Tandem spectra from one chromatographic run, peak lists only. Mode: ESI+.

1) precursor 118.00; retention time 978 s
58.065; 100 | 59.072; 41 | 59.927; 11 | 61.928; 8 | 71.927; 8 | 72.936; 16 | 76.931; 10

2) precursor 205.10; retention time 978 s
91.052; 45 | 93.067; 23 | 98.951; 16 | 115.050; 17 | 116.966; 34 | 117.067; 17 | 121.100; 73 | 123.081; 100 | 127.964; 27 | 131.080; 72 | 133.099; 9 | 145.098; 47 | 145.979; 38 | 146.967; 29 | 161.134; 30 | 187.143; 66 | 187.150; 27

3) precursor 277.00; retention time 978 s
55.056; 22 | 57.068; 23 | 67.050; 25 | 81.066; 27 | 121.099; 100 | 173.139; 40 | 175.117; 80 | 199.039; 85 | 219.174; 90 | 235.157; 93

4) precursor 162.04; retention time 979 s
57.933; 5 | 70.067; 9 | 73.028; 100 | 115.962; 3 | 116.068; 84 | 146.094; 7

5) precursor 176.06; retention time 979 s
160.116; 100

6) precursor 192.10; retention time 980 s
147.128; 44 | 192.102; 100

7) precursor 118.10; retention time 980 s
58.065; 100 | 59.072; 19 | 59.930; 14 | 61.930; 9 | 72.080; 5 | 72.935; 4 | 76.932; 25 | 77.024; 4

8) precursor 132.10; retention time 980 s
62.928; 100 | 63.928; 3 | 86.094; 8 | 92.055; 8 | 103.954; 12 | 103.961; 25

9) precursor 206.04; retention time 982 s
55.052; 39 | 57.935; 100 | 73.030; 11 | 79.060; 23 | 81.068; 35 | 91.051; 94 | 91.060; 25 | 98.973; 26 | 117.954; 43 | 118.962; 43 | 148.991; 64 | 188.151; 27

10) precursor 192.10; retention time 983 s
91.056; 18 | 174.133; 100

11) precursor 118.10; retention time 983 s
58.065; 100 | 59.048; 6 | 59.073; 37 | 59.928; 3 | 61.928; 9 | 76.936; 14

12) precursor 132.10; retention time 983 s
62.929; 100 | 90.901; 27 | 103.954; 44 | 103.965; 6 | 129.070; 3

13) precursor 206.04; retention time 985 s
117.959; 44 | 123.080; 23 | 146.104; 74 | 150.039; 100

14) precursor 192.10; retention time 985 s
73.028; 100

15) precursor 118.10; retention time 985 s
58.065; 100 | 59.073; 29 | 59.931; 8 | 61.927; 7 | 76.932; 12 | 99.959; 3

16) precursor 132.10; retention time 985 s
61.927; 9 | 62.927; 100 | 90.904; 9 | 102.956; 6 | 103.955; 27

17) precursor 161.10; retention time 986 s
77.040; 30 | 79.057; 5 | 91.052; 82 | 93.067; 16 | 103.053; 23 | 119.086; 40 | 133.062; 71 | 133.100; 19 | 146.085; 48 | 161.098; 100

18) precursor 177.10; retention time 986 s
59.929; 44 | 77.038; 13 | 91.047; 9 | 91.057; 9 | 93.070; 9 | 94.899; 100 | 100.955; 5 | 107.052; 10 | 115.048; 16 | 121.104; 11 | 131.080; 11 | 135.075; 6 | 135.923; 98 | 149.020; 55

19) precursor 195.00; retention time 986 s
55.059; 6 | 65.038; 14 | 77.037; 36 | 81.068; 15 | 93.035; 13 | 93.074; 5 | 95.048; 43 | 95.084; 4 | 121.026; 57 | 121.096; 10 | 123.081; 2 | 135.077; 7 | 135.116; 2 | 136.045; 7 | 149.057; 55 | 149.131; 9 | 152.062; 7 | 154.927; 2 | 163.073; 21 | 167.068; 100 | 168.998; 7 | 177.089; 11

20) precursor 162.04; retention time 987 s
57.932; 5 | 57.937; 4 | 58.941; 5 | 70.063; 14 | 72.046; 3 | 73.027; 100 | 92.056; 6 | 98.958; 12 | 99.972; 7 | 116.070; 93 | 134.095; 8 | 146.094; 12 | 146.106; 8

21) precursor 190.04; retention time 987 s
103.960; 100

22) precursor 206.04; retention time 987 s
73.026; 52 | 150.032; 100

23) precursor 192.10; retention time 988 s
192.141; 100

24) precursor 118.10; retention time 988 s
58.065; 100 | 59.073; 51 | 59.928; 12 | 61.926; 12 | 71.929; 5 | 72.938; 22 | 76.932; 26 | 89.928; 4

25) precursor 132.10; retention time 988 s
62.929; 100 | 72.935; 2 | 87.949; 28 | 103.956; 66

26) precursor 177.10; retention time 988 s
59.930; 20 | 81.066; 19 | 91.055; 5 | 94.900; 100 | 115.060; 11 | 121.035; 6 | 128.964; 12 | 135.126; 6 | 135.923; 46 | 149.023; 94 | 159.079; 13

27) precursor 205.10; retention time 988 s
79.053; 58 | 91.053; 70 | 105.066; 67 | 117.070; 53 | 123.075; 100 | 123.082; 55 | 141.070; 78

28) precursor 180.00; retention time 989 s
180.084; 14 | 180.110; 100 | 180.156; 43 | 180.176; 57

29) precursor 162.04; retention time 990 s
57.930; 4 | 57.936; 12 | 70.067; 21 | 73.027; 100 | 99.969; 11 | 115.963; 3 | 116.069; 53 | 133.070; 9 | 146.099; 35 | 147.098; 3

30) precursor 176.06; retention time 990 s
93.900; 100 | 134.929; 90

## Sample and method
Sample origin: Mus musculus
Mass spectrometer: ABI Sciex 5600 TripleTOF
Material: serum
Treatment: none (chow diet)
Genotype: wild type
Sample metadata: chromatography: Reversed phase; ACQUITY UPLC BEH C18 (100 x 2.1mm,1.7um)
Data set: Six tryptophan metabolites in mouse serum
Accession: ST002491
